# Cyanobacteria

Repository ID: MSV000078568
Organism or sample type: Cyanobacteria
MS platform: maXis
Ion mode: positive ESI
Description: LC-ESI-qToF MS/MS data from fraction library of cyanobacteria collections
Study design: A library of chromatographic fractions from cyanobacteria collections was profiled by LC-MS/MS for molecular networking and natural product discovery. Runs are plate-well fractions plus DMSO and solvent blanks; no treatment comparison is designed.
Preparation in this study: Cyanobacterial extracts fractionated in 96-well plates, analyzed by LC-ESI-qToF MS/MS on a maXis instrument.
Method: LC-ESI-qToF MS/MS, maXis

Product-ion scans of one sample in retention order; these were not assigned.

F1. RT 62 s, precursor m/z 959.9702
959.965;100 / 950.509;5 / 908.128;5 / 902.654;6
885.082;5 / 879.583;6 / 869.612;7 / 862.273;5
846.500;5 / 834.538;5 / 805.556;5 / 802.283;6
784.131;6 / 768.305;5 / 421.295;5

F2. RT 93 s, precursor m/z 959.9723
959.971;100 / 947.154;5 / 896.898;6 / 885.495;5
877.620;6 / 846.314;8 / 839.374;5 / 839.138;7
838.632;3 / 807.284;5 / 792.659;6 / 789.663;6
779.794;5 / 775.870;6 / 774.778;6 / 767.576;5
704.624;7 / 598.097;6 / 460.410;8

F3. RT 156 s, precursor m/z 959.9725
959.969;100 / 941.167;9 / 880.675;8 / 876.810;10
874.837;8 / 842.081;10 / 831.648;11 / 828.878;8
825.769;10 / 785.921;9 / 766.595;10 / 766.215;9
764.789;9 / 763.787;11 / 697.699;9 / 696.889;11
606.514;14 / 578.770;9 / 301.177;9

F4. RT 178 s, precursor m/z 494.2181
494.218;100 / 492.376;5 / 492.222;6 / 491.251;6
491.214;6 / 462.198;6 / 437.203;5 / 435.179;5
418.851;7 / 418.122;5 / 408.122;5 / 398.231;18
389.772;6 / 382.127;5 / 354.222;5 / 341.209;11
339.198;6 / 327.104;7 / 323.074;5 / 301.087;5
285.110;5 / 275.100;5 / 259.133;5 / 256.132;6
256.053;5 / 254.136;6 / 238.110;5 / 220.943;5
205.011;6 / 195.869;5 / 184.991;5 / 157.053;5
156.938;5 / 156.052;5 / 155.997;6 / 135.052;5

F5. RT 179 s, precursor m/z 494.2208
494.219;100 / 492.235;8 / 491.771;5 / 490.276;4
475.194;4 / 461.368;4 / 457.149;4 / 454.196;4
438.816;4 / 435.174;7 / 399.233;7 / 398.228;18
395.146;4 / 379.979;4 / 369.032;5 / 357.219;4
355.229;16 / 348.090;4 / 347.667;4 / 343.047;5
342.211;4 / 341.239;4 / 341.208;4 / 319.720;4
301.149;4 / 301.084;4 / 300.024;4 / 281.065;4
269.059;4 / 266.067;4 / 261.112;4 / 251.153;4
250.119;4 / 236.093;4 / 229.075;4 / 126.069;5

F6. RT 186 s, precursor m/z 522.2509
522.250;100 / 520.228;8 / 519.216;5 / 512.744;4
508.242;5 / 507.499;7 / 506.871;4 / 498.488;10
488.197;5 / 484.186;5 / 481.265;4 / 480.493;9
476.139;5 / 476.035;4 / 464.206;4 / 458.193;5
456.224;6 / 442.910;6 / 436.999;4 / 413.179;5
369.789;5 / 364.902;5 / 341.147;4 / 340.168;4
337.100;4 / 283.077;6 / 278.109;6 / 273.080;4
255.127;7 / 237.956;4 / 189.118;4 / 188.147;4
182.156;4 / 139.052;5 / 136.978;4 / 48.996;5

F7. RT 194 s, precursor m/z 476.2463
476.245;100 / 474.256;10 / 473.247;6 / 473.156;6
456.204;5 / 444.522;4 / 434.134;3 / 417.221;5
415.227;4 / 414.885;4 / 412.246;9 / 409.075;4
397.191;5 / 395.685;4 / 394.217;4 / 394.051;4
393.167;3 / 377.159;4 / 345.170;3 / 335.246;5
329.116;3 / 313.198;3 / 297.118;4 / 269.164;3
269.118;3 / 264.055;5 / 246.963;3 / 229.118;5
218.980;3 / 215.074;3 / 214.922;5 / 198.076;3
167.073;4 / 156.978;3 / 137.092;3 / 111.081;4

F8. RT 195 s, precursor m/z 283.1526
283.150;33 / 281.202;12 / 281.180;10 / 281.136;100
279.326;9 / 274.114;10 / 260.920;9 / 251.147;9
251.104;12 / 246.031;9 / 239.885;9 / 237.133;8
233.983;11 / 233.117;11 / 232.083;11 / 225.092;9
223.968;9 / 223.094;14 / 206.109;9 / 205.122;16
203.103;22 / 193.119;21 / 178.121;9 / 176.049;11
171.115;8 / 167.073;12 / 162.974;17 / 149.138;9
137.021;15 / 136.002;8 / 134.105;9 / 121.914;9
113.918;8 / 93.990;12 / 84.959;10

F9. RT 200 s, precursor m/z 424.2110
424.210;100 / 422.266;9 / 422.194;5 / 421.250;5
415.826;4 / 405.257;4 / 404.266;7 / 376.235;8
365.176;7 / 362.230;8 / 360.225;4 / 359.180;4
358.218;8 / 351.209;7 / 345.262;4 / 344.985;4
332.149;4 / 319.182;4 / 317.155;4 / 302.132;4
295.142;4 / 288.917;10 / 280.191;6 / 274.160;6
232.122;4 / 224.099;4 / 205.093;4 / 181.099;5
177.091;4 / 170.123;5 / 168.078;4 / 161.130;7
147.072;4 / 121.100;4 / 107.089;4 / 91.099;4

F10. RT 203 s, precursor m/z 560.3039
560.300;100 / 557.259;7 / 557.210;10 / 537.487;7
529.478;6 / 528.499;17 / 525.830;7 / 519.980;11
519.502;13 / 499.241;6 / 494.405;8 / 480.475;6
473.494;7 / 470.210;7 / 463.808;6 / 463.233;8
462.234;16 / 441.125;6 / 433.073;7 / 413.259;8
412.254;7 / 410.207;6 / 400.223;7 / 356.003;6
343.146;7 / 336.012;7 / 322.906;7 / 318.174;7
305.173;7 / 273.949;8 / 239.183;6 / 229.130;7
151.009;6 / 147.128;7 / 147.072;6 / 121.067;6

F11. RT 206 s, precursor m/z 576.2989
576.297;71 / 527.104;8 / 512.091;9 / 500.777;10
497.224;9 / 495.217;40 / 494.216;100 / 492.206;11
480.794;8 / 478.549;7 / 477.948;9 / 475.237;9
439.234;11 / 437.458;9 / 430.260;9 / 429.250;8
400.171;11 / 380.173;8 / 371.272;8 / 371.218;11
365.237;8 / 357.078;8 / 343.195;8 / 342.200;11
335.768;8 / 298.207;8 / 273.001;8 / 257.099;8
247.836;9 / 212.133;9 / 179.109;8 / 151.942;7
151.040;8 / 148.126;10 / 97.974;8 / 94.090;10

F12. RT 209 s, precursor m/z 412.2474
412.244;100 / 410.235;14 / 392.218;6 / 388.890;7
383.716;6 / 382.235;8 / 381.979;8 / 373.973;7
367.855;6 / 364.203;7 / 354.057;7 / 348.907;6
344.194;6 / 341.246;6 / 337.126;6 / 335.188;6
335.159;9 / 331.186;11 / 328.131;11 / 325.088;6
321.048;6 / 315.180;6 / 304.175;6 / 299.793;6
274.200;6 / 265.804;6 / 264.155;6 / 252.138;6
246.108;6 / 203.139;6 / 197.094;6 / 181.035;6
175.118;6 / 126.130;6 / 111.045;6 / 110.068;6

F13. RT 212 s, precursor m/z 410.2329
410.230;100 / 408.215;29 / 407.191;8 / 392.145;6
390.275;7 / 390.208;12 / 380.274;7 / 379.215;6
377.202;6 / 373.208;7 / 368.883;6 / 360.857;7
350.247;6 / 335.684;6 / 331.069;6 / 329.177;9
328.127;9 / 327.138;17 / 326.139;37 / 320.229;6
286.962;6 / 284.318;6 / 262.176;6 / 256.005;6
251.216;6 / 245.195;6 / 240.178;6 / 231.089;6
223.096;6 / 218.156;6 / 217.131;6 / 205.138;6
193.201;6 / 175.070;9 / 146.072;6 / 106.021;6

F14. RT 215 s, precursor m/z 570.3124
492.208;3 / 490.246;3 / 489.231;5 / 488.231;17
473.227;4 / 472.218;11 / 471.224;23 / 470.222;100
436.217;6 / 223.095;10 / 168.078;6

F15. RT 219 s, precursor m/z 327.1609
327.159;100 / 325.268;3 / 325.224;3 / 325.169;6
325.108;2 / 298.148;3 / 297.148;23 / 293.216;3
287.127;3 / 286.286;2 / 281.111;3 / 280.087;3
270.089;3 / 264.883;2 / 252.135;4 / 251.169;3
236.121;3 / 236.087;2 / 234.240;2 / 226.770;3
219.024;3 / 209.950;3 / 198.886;2 / 197.080;2
191.140;2 / 190.165;2 / 184.977;2 / 184.201;3
184.115;3 / 176.995;2 / 162.084;3 / 160.088;2
149.129;2 / 147.111;2 / 136.976;2 / 107.048;3

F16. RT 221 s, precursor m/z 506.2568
506.254;100 / 499.730;6 / 457.191;6 / 441.208;7
426.256;6 / 426.203;6 / 398.228;6 / 397.968;6
397.174;8 / 388.174;6 / 372.965;6 / 370.243;13
355.294;8 / 354.169;6 / 331.083;7 / 326.208;8
314.188;7 / 304.120;7 / 299.166;6 / 259.097;6
257.115;6 / 244.109;15 / 243.101;13 / 236.133;8
221.956;7 / 217.052;8 / 216.070;7 / 206.154;8
204.005;6 / 203.071;7 / 190.063;7 / 186.915;7
178.124;10 / 165.049;7 / 136.078;10 / 110.034;7

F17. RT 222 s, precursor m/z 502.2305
502.223;100 / 470.221;15 / 468.229;18 / 467.144;18
413.062;16 / 388.190;16 / 382.283;16 / 377.994;16
377.151;15 / 348.201;24 / 341.894;17 / 341.180;22
313.176;25 / 298.220;16 / 297.190;16 / 289.858;16
285.130;14 / 264.136;15 / 258.038;16 / 257.112;20
243.101;14 / 239.097;18 / 238.179;17 / 238.073;17
230.153;16 / 229.081;21 / 223.101;14 / 217.947;14
207.142;17 / 195.121;17 / 179.076;16 / 169.070;14
168.082;20 / 147.031;19 / 129.075;17 / 76.001;17

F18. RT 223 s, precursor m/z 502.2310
499.703;53 / 487.213;55 / 484.210;51 / 453.229;55
428.140;56 / 412.706;57 / 381.882;61 / 370.244;67
355.196;58 / 349.160;53 / 344.233;64 / 344.057;68
338.190;58 / 326.207;81 / 287.157;57 / 272.199;64
269.141;53 / 257.117;100 / 255.919;57 / 240.978;61
238.182;80 / 232.929;58 / 227.148;69 / 224.102;84
223.096;83 / 219.065;56 / 196.148;56 / 169.099;78
168.079;94 / 163.077;91 / 157.109;93 / 155.071;57
154.160;55 / 153.055;52 / 148.090;56 / 141.028;57

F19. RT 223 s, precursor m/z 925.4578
925.458;5 / 923.016;32 / 922.157;7 / 922.012;100
884.364;5 / 866.655;7 / 790.979;6 / 789.989;7
788.696;5 / 720.777;5 / 709.329;5 / 706.659;6
697.157;5 / 677.995;6 / 672.118;6 / 654.214;6
641.004;6 / 565.965;6 / 549.192;6 / 529.294;5
527.181;5 / 495.233;5 / 455.231;5 / 454.225;6
425.201;5 / 379.253;6 / 343.094;5 / 309.132;6
242.169;6 / 223.083;5 / 199.111;5 / 194.154;6
185.096;5 / 168.078;6 / 153.065;6 / 149.107;8

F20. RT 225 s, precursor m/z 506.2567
506.255;100 / 504.224;3 / 503.224;3 / 502.231;3
468.235;1 / 464.712;1 / 444.802;1 / 439.662;1
435.229;1 / 431.233;1 / 429.711;1 / 425.150;1
414.258;1 / 413.253;1 / 412.254;1 / 409.245;1
398.227;1 / 380.231;1 / 376.784;1 / 366.825;1
327.192;2 / 326.208;1 / 295.180;1 / 291.202;1
271.130;1 / 267.117;1 / 262.111;1 / 261.114;1
257.116;2 / 251.071;1 / 243.103;2 / 235.140;1
171.069;1 / 164.105;1 / 151.038;1 / 128.951;1

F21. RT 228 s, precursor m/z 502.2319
502.230;100 / 487.240;2 / 486.220;2 / 484.233;4
470.210;2 / 469.226;4 / 468.224;14 / 438.233;2
429.180;6 / 408.239;7 / 407.204;3 / 406.207;10
395.174;3 / 390.232;4 / 375.228;2 / 374.229;5
363.166;3 / 347.164;2 / 332.176;2 / 315.197;2
294.150;4 / 270.152;3 / 238.176;4 / 230.154;4
224.100;3 / 223.095;10 / 221.119;2 / 205.093;3
191.069;3 / 183.154;3 / 183.067;4 / 177.093;3
175.069;2 / 168.079;14 / 153.053;3 / 149.133;2

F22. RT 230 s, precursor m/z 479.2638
479.261;100 / 477.246;58 / 476.070;6 / 461.103;5
459.198;4 / 436.139;4 / 435.374;5 / 428.413;5
426.014;5 / 411.232;4 / 400.988;5 / 400.000;5
381.991;4 / 377.198;4 / 372.677;4 / 357.190;4
356.909;4 / 346.165;4 / 323.138;5 / 313.217;7
310.950;4 / 309.142;4 / 287.130;4 / 273.897;4
266.210;4 / 253.078;4 / 241.071;4 / 239.168;5
225.107;4 / 223.132;4 / 223.090;5 / 189.016;5
178.016;5 / 168.082;6 / 163.074;4 / 138.094;4

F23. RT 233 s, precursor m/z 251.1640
251.163;100 / 249.179;4 / 247.019;6 / 238.755;5
235.940;4 / 226.049;4 / 224.105;4 / 203.977;5
202.099;5 / 195.148;5 / 191.019;4 / 149.068;6
135.019;5 / 105.074;10

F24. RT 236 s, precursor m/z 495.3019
495.297;100 / 493.311;4 / 493.272;5 / 481.313;6
463.268;3 / 449.294;4 / 387.159;3 / 312.814;3
303.149;10 / 286.141;16 / 285.137;40 / 281.893;3
273.144;10 / 272.122;6 / 272.075;3 / 271.122;9
268.130;12 / 267.221;3 / 267.127;58 / 265.143;3
259.119;3 / 255.126;4 / 254.108;10 / 253.111;36
238.116;4 / 237.122;4 / 236.104;6 / 235.101;47
223.100;6 / 203.063;3 / 189.095;4 / 174.202;3
163.079;3 / 151.979;3 / 132.964;3 / 105.004;4

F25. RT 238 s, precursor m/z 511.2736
511.273;100 / 509.278;20 / 508.261;24 / 480.287;11
480.246;25 / 479.243;44 / 378.211;10 / 302.105;12
301.111;43 / 300.110;16 / 284.104;10 / 283.094;32
282.090;17 / 270.089;11 / 269.083;45 / 252.075;18
251.127;11 / 251.072;41 / 250.078;17 / 232.095;11
213.026;11 / 207.081;13 / 203.056;15 / 187.005;19
185.975;10 / 184.985;17 / 180.094;11 / 165.969;12
152.984;10 / 151.022;19 / 146.988;10 / 141.003;11
126.985;11 / 68.904;11 / 66.934;14 / 59.009;10

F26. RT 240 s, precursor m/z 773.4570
773.448;60 / 771.436;4 / 769.440;5 / 768.447;7
759.403;5 / 699.445;6 / 637.266;4 / 636.728;5
636.261;5 / 551.134;4 / 545.188;5 / 536.287;6
530.289;4 / 524.295;6 / 524.215;7 / 523.300;17
511.271;6 / 479.206;4 / 446.193;5 / 445.231;5
437.186;11 / 423.147;7 / 389.096;4 / 373.100;7
345.214;4 / 315.080;5 / 311.116;4 / 306.202;5
299.173;4 / 275.165;5 / 274.146;12 / 273.143;100
227.184;4 / 175.816;4 / 165.098;4 / 137.060;4

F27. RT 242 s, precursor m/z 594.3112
594.307;100 / 592.777;7 / 592.290;14 / 577.331;7
564.234;8 / 545.109;7 / 524.269;7 / 523.293;7
519.481;7 / 517.283;24 / 510.218;23 / 496.212;7
495.292;8 / 445.218;7 / 435.050;7 / 425.250;8
413.256;12 / 411.018;7 / 379.160;6 / 368.263;7
359.946;8 / 349.175;7 / 327.145;8 / 326.668;7
318.248;7 / 291.127;7 / 273.140;11 / 255.125;7
254.115;26 / 251.158;6 / 249.163;6 / 240.925;6
232.172;6 / 215.112;7 / 173.093;7 / 169.081;7

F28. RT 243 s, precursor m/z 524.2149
524.212;100 / 498.976;3 / 498.493;5 / 489.993;3
489.485;3 / 471.503;3 / 449.187;3 / 442.990;4
438.236;6 / 436.721;3 / 432.886;3 / 428.153;3
427.203;5 / 427.087;3 / 424.208;5 / 417.072;3
413.251;7 / 412.243;21 / 400.967;3 / 399.235;3
391.276;4 / 390.266;9 / 387.476;3 / 358.972;3
349.255;4 / 335.237;3 / 299.171;3 / 294.222;3
273.143;8 / 256.878;3 / 251.108;3 / 243.105;3
235.109;3 / 200.042;3 / 167.977;3 / 131.052;3

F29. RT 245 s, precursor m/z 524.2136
524.210;100 / 498.996;3 / 498.480;3 / 498.303;3
494.206;4 / 487.178;4 / 481.335;3 / 457.269;4
453.089;4 / 441.300;3 / 438.229;5 / 421.188;4
413.242;17 / 412.245;28 / 412.071;3 / 395.221;4
391.265;8 / 390.261;11 / 373.173;4 / 357.055;3
348.252;5 / 347.169;4 / 335.243;4 / 332.871;4
315.113;4 / 296.980;3 / 293.151;3 / 260.098;3
249.157;4 / 243.098;5 / 213.079;4 / 207.098;4
168.078;4 / 155.073;3 / 125.063;3 / 91.078;4

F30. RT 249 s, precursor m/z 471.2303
471.229;100 / 463.148;3 / 449.985;3 / 413.252;15
412.244;56 / 411.281;3 / 403.106;4 / 403.019;3
391.196;3 / 389.729;3 / 373.201;3 / 357.658;3
353.376;3 / 348.893;3 / 344.186;3 / 335.219;3
317.210;5 / 285.107;3 / 281.142;3 / 277.124;3
261.221;3 / 241.111;3 / 238.122;4 / 225.179;3
208.177;3 / 199.145;3 / 183.067;4 / 179.141;3
170.115;3 / 168.082;5 / 157.056;3 / 151.145;3
142.049;3 / 137.097;3 / 113.021;3 / 95.089;3

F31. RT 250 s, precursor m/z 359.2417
359.241;100 / 357.251;5 / 338.722;4 / 321.945;6
320.664;5 / 319.229;4 / 314.189;4 / 313.131;3
312.152;3 / 310.951;4 / 303.163;3 / 285.134;3
283.097;4 / 279.191;5 / 273.149;6 / 273.123;4
267.130;5 / 247.088;4 / 232.107;5 / 230.004;4
225.152;4 / 214.879;5 / 193.107;4 / 185.118;3
180.035;4 / 165.096;5 / 165.001;5 / 123.864;4
122.951;4 / 105.070;3 / 103.052;4

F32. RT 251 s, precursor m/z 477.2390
477.238;100 / 475.651;6 / 475.262;11 / 461.253;9
460.214;6 / 446.487;6 / 438.961;6 / 420.760;5
410.481;5 / 409.117;9 / 405.204;6 / 402.144;6
399.283;6 / 396.171;7 / 390.086;5 / 385.864;6
381.357;7 / 374.185;6 / 360.316;8 / 345.184;6
334.656;7 / 333.169;6 / 329.199;6 / 322.884;6
304.151;6 / 301.152;6 / 301.007;6 / 297.104;6
276.945;6 / 273.087;7 / 251.161;13 / 232.990;5
209.094;5 / 163.005;7 / 107.052;6 / 65.068;8

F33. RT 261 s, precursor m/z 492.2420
492.241;100 / 475.230;9 / 470.247;8 / 455.226;7
450.851;6 / 439.033;7 / 437.366;7 / 429.299;7
424.299;6 / 421.148;8 / 413.270;6 / 398.227;7
392.251;6 / 374.905;7 / 364.295;8 / 361.095;7
357.203;9 / 320.154;6 / 307.130;6 / 295.118;7
288.923;6 / 286.146;8 / 275.933;7 / 269.153;6
268.081;6 / 258.141;6 / 234.128;7 / 202.118;10
201.139;6 / 200.107;7 / 168.112;7 / 167.078;6
166.061;6 / 163.078;7 / 146.072;6 / 121.106;7

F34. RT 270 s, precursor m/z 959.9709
959.966;100 / 958.084;10 / 924.753;9 / 921.608;8
920.364;9 / 901.220;10 / 889.778;8 / 883.934;10
879.613;9 / 845.656;8 / 828.037;8 / 824.181;10
808.225;8 / 805.257;9 / 779.674;8 / 774.104;9
749.002;8 / 731.215;8 / 729.139;8 / 695.687;14
682.905;9 / 625.210;9 / 579.801;8 / 578.287;8
573.601;8 / 537.233;8 / 499.197;11 / 488.225;8
477.222;8 / 316.232;10 / 316.114;8 / 299.191;8
295.186;8 / 278.215;13 / 277.166;17 / 226.951;10

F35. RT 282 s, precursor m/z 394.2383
394.235;100 / 392.307;7 / 375.213;10 / 374.292;8
371.847;8 / 368.145;8 / 362.211;8 / 360.240;6
346.135;8 / 345.872;7 / 342.185;9 / 333.237;7
333.172;6 / 332.192;7 / 328.967;8 / 325.181;7
315.192;8 / 309.902;7 / 284.008;8 / 281.108;7
279.924;8 / 276.177;6 / 274.135;7 / 260.133;12
256.088;9 / 250.985;10 / 248.046;8 / 224.981;9
210.079;8 / 205.073;8 / 196.064;7 / 193.943;7
179.109;7 / 171.124;7 / 150.034;7 / 149.021;17

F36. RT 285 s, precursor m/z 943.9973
943.992;100 / 906.108;7 / 903.814;6 / 901.679;7
888.282;7 / 886.847;9 / 882.838;6 / 879.323;7
877.754;7 / 860.082;6 / 859.883;7 / 849.659;7
827.692;8 / 822.992;7 / 820.692;6 / 818.760;7
803.613;7 / 784.621;7 / 737.136;9 / 716.078;7
708.958;7 / 693.195;7 / 667.719;7 / 649.737;8
592.333;8 / 585.869;9 / 579.834;7 / 537.334;7
527.318;7 / 494.821;6 / 367.225;7 / 321.188;7
318.827;10 / 265.295;6 / 187.111;7 / 148.005;6

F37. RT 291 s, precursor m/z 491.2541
491.251;100 / 471.521;8 / 459.193;8 / 453.661;8
449.855;8 / 447.851;8 / 426.026;9 / 417.178;7
401.362;10 / 397.146;8 / 396.849;7 / 373.207;8
366.143;7 / 357.206;8 / 340.199;10 / 316.836;9
315.201;9 / 289.218;9 / 288.936;7 / 288.908;7
282.016;8 / 272.107;12 / 251.172;7 / 242.922;8
240.987;8 / 235.140;9 / 226.947;10 / 216.059;8
212.983;10 / 208.933;10 / 174.029;9 / 173.077;10
168.083;11 / 158.967;8 / 152.077;7 / 121.991;7

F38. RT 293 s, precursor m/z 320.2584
320.256;100 / 318.238;15 / 318.109;9 / 308.971;8
305.207;9 / 300.220;11 / 300.196;8 / 298.915;8
296.141;10 / 289.889;9 / 280.908;10 / 263.082;10
244.090;9 / 241.995;8 / 241.955;9 / 240.991;9
240.120;10 / 236.237;11 / 224.964;10 / 224.937;8
219.920;8 / 217.072;8 / 215.071;9 / 212.101;12
209.909;10 / 205.118;10 / 193.943;8 / 176.117;8
163.977;8 / 162.970;16 / 162.150;9 / 156.079;8
153.132;10 / 109.063;8 / 107.089;8 / 93.857;12

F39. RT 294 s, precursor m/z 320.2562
320.258;100 / 318.283;7 / 318.236;22 / 318.208;7
317.794;7 / 306.150;10 / 291.117;9 / 277.181;8
274.899;7 / 270.910;8 / 263.137;8 / 262.037;7
251.159;9 / 243.136;8 / 242.101;8 / 240.997;8
240.123;10 / 238.131;10 / 237.162;9 / 235.901;7
233.933;7 / 233.227;8 / 215.053;8 / 180.984;9
173.133;10 / 170.061;10 / 169.102;8 / 163.081;9
162.971;11 / 160.855;8 / 158.122;9 / 145.969;8
137.134;10 / 113.061;10 / 107.964;8 / 106.011;7

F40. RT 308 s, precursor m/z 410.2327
410.231;100 / 408.308;18 / 407.250;8 / 391.302;6
387.864;7 / 381.672;6 / 378.201;7 / 370.885;9
361.167;9 / 355.215;7 / 327.176;11 / 326.169;8
325.163;7 / 301.052;6 / 295.125;7 / 290.160;7
289.165;16 / 288.155;99 / 272.156;12 / 271.156;8
270.145;89 / 257.135;13 / 257.003;7 / 256.132;84
240.972;7 / 227.130;10 / 209.060;6 / 206.095;10
193.156;12 / 189.096;6 / 186.094;7 / 157.094;6
154.099;6 / 146.135;7 / 121.048;15 / 106.025;15
